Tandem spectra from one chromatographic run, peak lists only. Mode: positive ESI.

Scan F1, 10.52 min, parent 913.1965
HIGH, >20%: 299.060 / 355.062 / 356.067 / 357.067 / 913.196
MID, 5-20%: 167.049 / 223.061 / 224.063 / 225.050 / 226.938 / 285.008 / 297.079 / 300.058 / 301.057 / 359.028 / 360.029 / 361.026 / 371.096 / 372.105 / 373.072 / 375.079 / 430.091

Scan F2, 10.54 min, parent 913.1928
HIGH, >20%: 355.069 / 913.192
MID, 5-20%: 223.058 / 225.041 / 285.005 / 299.060 / 300.059 / 301.060 / 356.066 / 357.065 / 359.025 / 360.027 / 361.021 / 371.102 / 373.091 / 429.089 / 431.082 / 911.244
LOW, <5%: 167.053 / 358.066 / 372.103 / 430.084

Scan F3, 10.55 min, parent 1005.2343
HIGH, >20%: 1003.232 / 1005.231
MID, 5-20%: 239.094 / 299.061 / 1001.249 / 1002.247
LOW, <5%: 132.095 / 300.057 / 355.074 / 357.062 / 359.035 / 361.034 / 447.078 / 943.178 / 943.235 / 944.240 / 945.257 / 1003.015

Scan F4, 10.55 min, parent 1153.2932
HIGH, >20%: 1151.299
MID, 5-20%: 158.962 / 166.085 / 223.057 / 226.944 / 285.035 / 299.049 / 300.070 / 355.068 / 371.088 / 429.089 / 564.077 / 945.195 / 946.248 / 952.208 / 1151.061
LOW, <5%: 357.063 / 448.093 / 541.090 / 545.079 / 652.930 / 944.224

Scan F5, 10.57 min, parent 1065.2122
HIGH, >20%: 1063.213 / 1065.207
MID, 5-20%: 226.945 / 1061.242 / 1062.219 / 1062.275 / 1063.046
LOW, <5%: 167.040 / 299.053 / 300.040 / 430.081 / 431.078 / 475.000 / 477.012 / 609.999 / 1061.384 / 1062.138 / 1062.892 / 1062.979

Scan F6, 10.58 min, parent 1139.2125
HIGH, >20%: 239.090 / 1003.235 / 1137.238
MID, 5-20%: 167.053 / 239.060 / 284.996 / 354.052 / 355.068 / 357.056 / 374.090 / 491.070 / 833.061 / 937.086 / 982.097 / 1004.233 / 1004.276 / 1006.186 / 1135.315 / 1136.213 / 1137.099

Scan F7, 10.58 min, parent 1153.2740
HIGH, >20%: 226.946 / 945.225 / 1151.277 / 1153.282
MID, 5-20%: 124.088 / 204.060 / 208.138 / 224.060 / 226.906 / 239.088 / 301.052 / 359.033 / 362.932 / 371.090 / 415.014 / 467.112 / 541.123 / 543.132 / 946.210 / 947.202 / 1151.012 / 1151.092

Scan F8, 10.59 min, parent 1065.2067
HIGH, >20%: 1063.219 / 1065.208
MID, 5-20%: 356.068 / 1061.222 / 1061.293 / 1062.129 / 1062.185 / 1062.305
LOW, <5%: 167.055 / 225.031 / 226.950 / 239.092 / 240.094 / 299.064 / 433.036 / 1062.834 / 1062.914

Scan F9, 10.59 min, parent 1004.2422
HIGH, >20%: 1004.245
MID, 5-20%: 299.055 / 355.066 / 356.073 / 1000.292 / 1001.236 / 1002.253
LOW, <5%: 167.056 / 225.046 / 226.947 / 298.084 / 300.044 / 301.055 / 358.062 / 360.033 / 429.083 / 431.092 / 490.050 / 945.269 / 1001.071 / 1001.121 / 1002.133

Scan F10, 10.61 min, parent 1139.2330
HIGH, >20%: 1137.234 / 1139.231
MID, 5-20%: 226.955 / 239.090 / 241.090 / 285.043 / 300.058 / 355.082 / 356.072 / 357.069 / 359.033 / 372.103 / 475.006 / 475.947 / 491.074 / 1005.239 / 1067.175 / 1136.246 / 1137.088
LOW, <5%: 303.018 / 431.098 / 899.262

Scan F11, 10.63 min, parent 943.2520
HIGH, >20%: 237.079 / 355.073 / 356.070 / 941.294 / 943.248
MID, 5-20%: 167.050 / 225.038 / 238.071 / 239.085 / 285.003 / 299.056 / 300.066 / 357.065 / 359.027 / 360.029 / 361.019 / 371.104 / 372.100 / 375.075 / 429.093 / 430.093 / 431.085

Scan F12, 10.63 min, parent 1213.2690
HIGH, >20%: 1077.172 / 1077.265 / 1078.175 / 1078.262 / 1079.262 / 1080.267 / 1081.278 / 1211.251 / 1213.258
MID, 5-20%: 239.103 / 447.097 / 541.127 / 542.116 / 542.156 / 543.119 / 544.127 / 581.120 / 616.127 / 682.984 / 1079.083 / 1080.151 / 1082.236

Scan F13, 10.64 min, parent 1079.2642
HIGH, >20%: 1077.264 / 1079.264
MID, 5-20%: 355.067 / 357.065
LOW, <5%: 299.060 / 356.070 / 371.095 / 372.100 / 373.097 / 1077.007

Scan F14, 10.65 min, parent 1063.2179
HIGH, >20%: 1063.214
MID, 5-20%: 167.053 / 239.093 / 299.059 / 355.069 / 1061.172 / 1061.224 / 1061.279
LOW, <5%: 299.027 / 356.045 / 356.072 / 359.015 / 359.042 / 360.027 / 416.040 / 418.996 / 420.994 / 429.037 / 429.068 / 489.059 / 490.050 / 1060.349

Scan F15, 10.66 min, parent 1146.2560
HIGH, >20%: 467.101 / 541.119 / 542.119 / 543.119 / 581.113 / 582.117 / 615.138 / 1077.264 / 1078.266 / 1079.267 / 1080.263
MID, 5-20%: 468.104 / 469.096 / 507.092 / 508.091 / 544.122 / 583.111 / 616.144 / 617.137 / 655.131 / 656.129 / 1081.269

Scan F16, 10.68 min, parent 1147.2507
HIGH, >20%: 467.098 / 541.117 / 542.116 / 543.118 / 581.110 / 582.111 / 615.134 / 616.135 / 1077.260 / 1078.263 / 1079.258 / 1080.256
MID, 5-20%: 433.075 / 468.102 / 507.090 / 544.113 / 583.108 / 617.134 / 655.129 / 656.127 / 1081.262 / 1082.260

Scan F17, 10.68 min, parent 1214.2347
HIGH, >20%: 1077.261 / 1078.261 / 1079.260 / 1080.266 / 1081.260
MID, 5-20%: 541.119 / 542.120 / 543.116 / 581.108 / 1082.263 / 1211.258 / 1212.261 / 1214.241
LOW, <5%: 467.104 / 582.103 / 615.134 / 1078.016 / 1079.041 / 1080.078

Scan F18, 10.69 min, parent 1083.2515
HIGH, >20%: 1079.258 / 1080.259 / 1081.258
MID, 5-20%: 1078.259 / 1083.261

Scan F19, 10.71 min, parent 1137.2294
HIGH, >20%: 1077.257 / 1137.238
MID, 5-20%: 167.051 / 223.062 / 239.089 / 299.056 / 355.072 / 356.074 / 357.073 / 359.028 / 371.099 / 373.086 / 415.038 / 429.081 / 563.073 / 1078.259 / 1079.267 / 1080.253 / 1081.256 / 1135.237 / 1135.292
LOW, <5%: 372.099

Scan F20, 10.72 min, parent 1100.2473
HIGH, >20%: 467.102 / 541.118 / 542.117 / 543.115 / 581.106 / 615.139 / 616.135
MID, 5-20%: 211.012 / 299.061 / 468.097 / 469.091 / 507.096 / 544.115 / 582.108 / 583.117 / 617.140 / 655.120 / 656.129 / 690.162 / 1096.213 / 1097.239 / 1098.255

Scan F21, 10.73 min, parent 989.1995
HIGH, >20%: 987.233 / 989.201
MID, 5-20%: 167.054 / 239.087 / 240.093 / 242.091 / 299.046 / 301.063 / 358.045 / 372.097 / 419.987 / 535.979 / 596.935 / 852.677 / 985.274 / 985.326 / 986.311 / 987.029
LOW, <5%: 158.959 / 169.048 / 241.101 / 300.061

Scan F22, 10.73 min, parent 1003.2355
HIGH, >20%: 1003.238
MID, 5-20%: 167.050 / 221.084 / 227.045 / 239.091 / 240.089 / 301.058 / 355.073 / 360.024 / 420.002 / 551.999 / 1001.248
LOW, <5%: 223.062 / 239.032 / 296.103 / 297.099 / 299.062 / 356.064 / 416.041 / 419.010 / 460.944 / 474.992

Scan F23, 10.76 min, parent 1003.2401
HIGH, >20%: 1003.241
MID, 5-20%: 167.050 / 225.041 / 239.092 / 240.093 / 299.059 / 355.069 / 356.073 / 1001.261
LOW, <5%: 223.062 / 237.079 / 241.091 / 300.064 / 357.064 / 359.015 / 374.088 / 419.004 / 429.089 / 476.990 / 492.987 / 999.261 / 1001.414

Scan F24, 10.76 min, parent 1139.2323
HIGH, >20%: 1137.236 / 1139.232
MID, 5-20%: 167.050 / 355.068 / 356.066 / 541.129 / 1077.264 / 1078.262 / 1079.244 / 1135.261 / 1136.240 / 1136.295
LOW, <5%: 299.052 / 357.073 / 359.028 / 361.028 / 429.092 / 541.070 / 581.097 / 615.148 / 1077.174 / 1136.969

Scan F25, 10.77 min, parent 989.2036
HIGH, >20%: 226.948 / 987.226 / 989.210
MID, 5-20%: 158.962 / 167.046 / 225.046 / 299.050 / 985.248 / 985.314 / 986.191 / 986.269 / 986.349 / 987.048
LOW, <5%: 223.066 / 239.092 / 240.091 / 301.077 / 355.072 / 361.016 / 415.040 / 493.018 / 856.208

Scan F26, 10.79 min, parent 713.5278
HIGH, >20%: 645.538 / 646.544
MID, 5-20%: 645.373 / 645.398 / 647.532
LOW, <5%: 221.078 / 329.252 / 355.055 / 359.008 / 643.519 / 646.384 / 711.172 / 711.748

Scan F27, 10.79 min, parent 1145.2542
HIGH, >20%: 467.102 / 541.111 / 542.113 / 543.110 / 581.115 / 582.120 / 615.135 / 616.140 / 1077.268 / 1078.263 / 1079.255 / 1080.260 / 1141.222 / 1142.218
MID, 5-20%: 299.058 / 468.104 / 544.121 / 583.106 / 617.130 / 689.152 / 1140.223 / 1143.235

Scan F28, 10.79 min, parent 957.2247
HIGH, >20%: 226.949 / 957.221
MID, 5-20%: 158.966 / 167.051 / 223.059 / 239.089 / 240.087 / 299.064 / 355.064 / 356.074 / 357.053 / 357.074 / 359.028 / 360.035 / 416.038 / 419.993 / 429.067 / 430.082 / 431.076 / 478.956 / 955.210 / 955.265

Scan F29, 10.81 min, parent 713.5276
HIGH, >20%: 645.542 / 646.547
MID, 5-20%: 647.553
LOW, <5%: 329.235 / 645.334 / 645.394 / 646.439 / 647.461

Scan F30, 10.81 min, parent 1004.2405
HIGH, >20%: 1004.247
MID, 5-20%: 167.055 / 223.063 / 225.039 / 226.952 / 237.080 / 239.091 / 240.096 / 299.061 / 1001.202 / 1001.266 / 1002.175 / 1002.258
LOW, <5%: 226.927 / 241.093 / 242.096 / 300.060 / 302.051 / 419.991 / 639.108 / 640.096 / 1001.146

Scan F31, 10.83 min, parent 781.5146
HIGH, >20%: 645.537 / 646.542
MID, 5-20%: 285.003 / 646.448 / 647.553
LOW, <5%: 158.962 / 164.005 / 217.077 / 223.056 / 355.074 / 356.070 / 359.034 / 522.518 / 645.397 / 646.317 / 646.392 / 647.475

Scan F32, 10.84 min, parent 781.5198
HIGH, >20%: 645.546 / 646.544
MID, 5-20%: 355.081 / 359.029 / 646.443 / 647.536
LOW, <5%: 158.963 / 223.044 / 299.065 / 336.309 / 645.355 / 726.219 / 778.237

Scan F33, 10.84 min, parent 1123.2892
HIGH, >20%: 226.947 / 355.073 / 1121.301 / 1123.299
MID, 5-20%: 167.050 / 225.046 / 239.098 / 241.092 / 299.054 / 300.059 / 356.067 / 357.069 / 358.073 / 359.025 / 361.031 / 362.912 / 374.072 / 418.966 / 429.086 / 1119.279 / 1120.965 / 1121.014

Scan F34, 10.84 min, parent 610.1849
HIGH, >20%: 167.052 / 239.094 / 285.008 / 299.065 / 355.068 / 356.072
MID, 5-20%: 225.038 / 240.095 / 242.089 / 268.978 / 284.965 / 286.018 / 300.068 / 302.987 / 303.018 / 344.999 / 357.064 / 373.061 / 375.078 / 415.034 / 418.983 / 420.004

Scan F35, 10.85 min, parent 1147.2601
HIGH, >20%: 467.099 / 541.123 / 542.103 / 542.127 / 543.112 / 544.117 / 581.118 / 615.150 / 1077.268 / 1078.263 / 1079.208 / 1079.262 / 1080.265
MID, 5-20%: 468.100 / 582.111 / 583.095 / 617.162 / 1081.275 / 1082.272 / 1143.217 / 1144.211 / 1145.242

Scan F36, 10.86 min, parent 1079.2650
HIGH, >20%: 1077.272 / 1079.271
MID, 5-20%: 299.065 / 355.070 / 357.068
LOW, <5%: 167.053 / 356.072 / 372.102 / 373.099

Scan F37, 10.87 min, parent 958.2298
HIGH, >20%: 956.298 / 958.224
MID, 5-20%: 158.957 / 167.052 / 225.038 / 226.947 / 299.058 / 355.072 / 356.057 / 356.086 / 357.069 / 359.032 / 360.029 / 371.107 / 373.088 / 415.041 / 955.197 / 955.255 / 955.313 / 956.180
LOW, <5%: 227.041 / 357.036

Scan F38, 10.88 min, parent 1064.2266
HIGH, >20%: 1061.257 / 1062.255 / 1064.215
MID, 5-20%: 167.051 / 168.058 / 226.953 / 239.088 / 299.072 / 359.028 / 419.996 / 1062.131
LOW, <5%: 132.098 / 240.093 / 288.041 / 301.052 / 355.023 / 357.073 / 374.026 / 477.004 / 489.070 / 505.137 / 698.030

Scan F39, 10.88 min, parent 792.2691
HIGH, >20%: 792.265
MID, 5-20%: 167.056 / 209.100 / 223.059 / 224.066 / 225.041 / 239.097 / 241.087 / 299.061 / 300.060 / 301.057 / 355.071 / 356.072 / 357.066 / 358.064 / 359.012 / 359.048 / 360.031 / 361.030 / 430.095 / 431.084 / 660.563

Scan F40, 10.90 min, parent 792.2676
HIGH, >20%: 224.064 / 237.079 / 357.066 / 359.027 / 792.263
MID, 5-20%: 167.055 / 223.059 / 224.999 / 225.041 / 237.037 / 238.080 / 239.075 / 241.089 / 301.050 / 355.076 / 356.066 / 358.061 / 360.036 / 361.023 / 430.087 / 431.087 / 660.587

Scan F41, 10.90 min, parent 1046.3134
HIGH, >20%: 1046.317
LOW, <5%: 131.049 / 167.051 / 221.056 / 223.057 / 226.954 / 237.045 / 239.088 / 240.089 / 298.803 / 299.055 / 299.075 / 301.016 / 355.072 / 356.067 / 357.074 / 373.070 / 839.429 / 911.407 / 913.243 / 998.171

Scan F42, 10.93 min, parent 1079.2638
HIGH, >20%: 1077.267 / 1079.264
LOW, <5%: 356.072 / 357.068 / 1076.275 / 1077.034

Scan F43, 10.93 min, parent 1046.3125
HIGH, >20%: 1046.314
MID, 5-20%: 226.955
LOW, <5%: 158.932 / 167.057 / 205.068 / 239.081 / 241.097 / 261.938 / 301.042 / 355.067 / 415.048 / 568.051 / 975.107 / 1043.256 / 1043.328

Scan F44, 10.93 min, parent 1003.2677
HIGH, >20%: 226.947 / 1001.223 / 1001.288
MID, 5-20%: 107.963 / 158.964 / 167.054 / 176.056 / 225.040 / 237.064 / 241.087 / 243.011 / 285.037 / 294.945 / 355.052 / 356.082 / 357.058 / 359.032 / 360.035 / 866.407 / 938.286 / 1000.260 / 1000.326

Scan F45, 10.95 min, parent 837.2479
HIGH, >20%: 237.075 / 238.078 / 239.073 / 837.249
MID, 5-20%: 225.040 / 226.943 / 240.075 / 301.054 / 311.089 / 313.090 / 356.068 / 357.067 / 360.031 / 431.091
LOW, <5%: 223.054 / 241.070 / 255.081 / 287.002 / 299.055 / 300.064 / 358.073 / 359.010

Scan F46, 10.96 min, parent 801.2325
HIGH, >20%: 167.051 / 225.041 / 239.090 / 299.059 / 300.061 / 355.062 / 359.024 / 415.034
MID, 5-20%: 149.034 / 240.094 / 281.051 / 285.008 / 301.047 / 302.061 / 344.975 / 356.074 / 360.028 / 361.025 / 416.035 / 417.028 / 429.106 / 503.107

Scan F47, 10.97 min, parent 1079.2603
HIGH, >20%: 1077.265 / 1079.268
MID, 5-20%: 1077.110
LOW, <5%: 226.950 / 355.067 / 356.066 / 357.056 / 373.095 / 1076.316

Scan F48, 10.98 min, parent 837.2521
HIGH, >20%: 237.075 / 238.075 / 239.073 / 837.246
MID, 5-20%: 181.072 / 223.056 / 225.032 / 226.945 / 240.054 / 240.077 / 241.083 / 286.006 / 299.053 / 300.039 / 300.060 / 301.059 / 311.091 / 313.083 / 355.065 / 356.064 / 359.029 / 361.017

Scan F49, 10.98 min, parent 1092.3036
HIGH, >20%: 1092.297
MID, 5-20%: 182.055 / 226.953 / 237.046 / 299.070 / 355.065 / 373.072 / 415.035 / 430.909 / 1089.290 / 1090.338
LOW, <5%: 240.095 / 959.081 / 1090.249

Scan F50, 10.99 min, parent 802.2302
HIGH, >20%: 167.051 / 225.040 / 239.092 / 299.059 / 300.060 / 355.068 / 359.028
MID, 5-20%: 223.061 / 240.094 / 281.049 / 285.006 / 301.051 / 341.012 / 356.072 / 360.020 / 361.026 / 371.098 / 373.077 / 415.023 / 429.081 / 431.083 / 505.116

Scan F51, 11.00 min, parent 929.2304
HIGH, >20%: 929.232
MID, 5-20%: 226.947 / 927.160 / 927.251
LOW, <5%: 167.045 / 225.021 / 238.075 / 239.060 / 319.144 / 355.066 / 537.939 / 646.543 / 795.402 / 909.332 / 913.086 / 925.438 / 926.162 / 926.210 / 926.445 / 927.352

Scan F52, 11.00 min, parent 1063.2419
HIGH, >20%: 1061.258 / 1063.226
MID, 5-20%: 225.047 / 226.948 / 239.093 / 240.097 / 241.094 / 355.059 / 374.074 / 1061.064
LOW, <5%: 295.110 / 375.007 / 437.206 / 474.993 / 495.024 / 556.116 / 805.062 / 1060.300 / 1060.855

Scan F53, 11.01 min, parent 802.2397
HIGH, >20%: 167.051 / 223.058 / 239.093 / 299.022 / 299.058 / 300.059 / 355.071 / 359.029 / 503.102
MID, 5-20%: 225.043 / 281.051 / 285.008 / 301.058 / 356.059 / 357.069 / 358.069 / 360.027 / 361.029 / 371.095 / 415.032 / 417.034 / 429.088

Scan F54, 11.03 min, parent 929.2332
HIGH, >20%: 929.222
MID, 5-20%: 149.050 / 167.033 / 226.947 / 239.080 / 240.099 / 299.055 / 357.077 / 534.955 / 535.967 / 656.597 / 925.404 / 926.390 / 927.245 / 927.321 / 927.365 / 927.430

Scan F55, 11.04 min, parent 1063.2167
HIGH, >20%: 1061.236 / 1063.212
MID, 5-20%: 136.017 / 167.052 / 225.041 / 226.951 / 239.092 / 295.111 / 356.076 / 400.985 / 475.002 / 991.203 / 1059.294 / 1060.298 / 1061.039
LOW, <5%: 150.040 / 158.962 / 430.911 / 534.975 / 612.984 / 671.953 / 757.987

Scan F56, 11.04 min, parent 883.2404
HIGH, >20%: 237.075 / 238.077 / 239.073 / 883.243
MID, 5-20%: 312.110 / 881.285 / 881.384
LOW, <5%: 163.055 / 167.048 / 181.057 / 237.000 / 238.033 / 299.058 / 301.068 / 312.056 / 324.889 / 359.029 / 645.526

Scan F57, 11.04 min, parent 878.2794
HIGH, >20%: 237.076
MID, 5-20%: 238.074 / 239.077 / 299.058 / 311.091
LOW, <5%: 181.068 / 808.475

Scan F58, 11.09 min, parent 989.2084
HIGH, >20%: 355.069 / 987.210 / 989.210
MID, 5-20%: 167.049 / 223.047 / 226.939 / 286.003 / 299.061 / 300.053 / 356.064 / 357.062 / 358.029 / 358.075 / 359.007 / 359.064 / 360.025 / 361.017 / 371.036 / 373.075 / 374.089 / 986.239 / 987.072

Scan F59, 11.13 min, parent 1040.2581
HIGH, >20%: 401.099 / 467.097 / 475.119 / 476.118 / 541.117 / 542.115 / 549.138 / 615.135 / 971.268 / 972.272 / 973.270 / 974.271 / 975.271
MID, 5-20%: 327.079 / 468.098 / 477.121 / 543.113 / 544.115 / 550.144 / 551.134 / 616.141 / 617.138

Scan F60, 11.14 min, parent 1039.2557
HIGH, >20%: 401.100 / 467.092 / 475.120 / 476.119 / 541.115 / 542.122 / 543.120 / 549.138 / 615.129 / 971.275 / 972.272 / 973.271 / 974.260
MID, 5-20%: 327.080 / 402.102 / 468.099 / 477.119 / 544.122 / 550.137 / 616.134 / 617.128 / 975.277

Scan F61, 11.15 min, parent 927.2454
HIGH, >20%: 299.061 / 355.068 / 356.068 / 357.062 / 359.023 / 927.244
MID, 5-20%: 223.062 / 224.067 / 225.042 / 285.007 / 300.057 / 303.015 / 358.063 / 360.024 / 361.019 / 371.096 / 372.099 / 373.084 / 375.080 / 429.084 / 430.090 / 431.072

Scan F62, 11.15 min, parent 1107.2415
HIGH, >20%: 971.270 / 972.270 / 973.263 / 974.270
MID, 5-20%: 971.069 / 975.260 / 976.276
LOW, <5%: 475.126 / 549.125 / 972.053 / 973.077

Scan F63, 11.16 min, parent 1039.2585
HIGH, >20%: 401.101 / 467.104 / 475.122 / 476.118 / 477.115 / 541.115 / 542.116 / 549.138 / 615.134 / 971.270 / 972.268 / 973.270 / 974.269
MID, 5-20%: 299.063 / 469.096 / 543.122 / 544.103 / 544.130 / 550.132 / 616.140 / 617.125 / 975.275

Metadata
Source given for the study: animalia
Acquired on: maXis
Preparation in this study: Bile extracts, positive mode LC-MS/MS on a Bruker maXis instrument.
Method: positive mode LC-MS/MS, maXis
Material: bile
Project: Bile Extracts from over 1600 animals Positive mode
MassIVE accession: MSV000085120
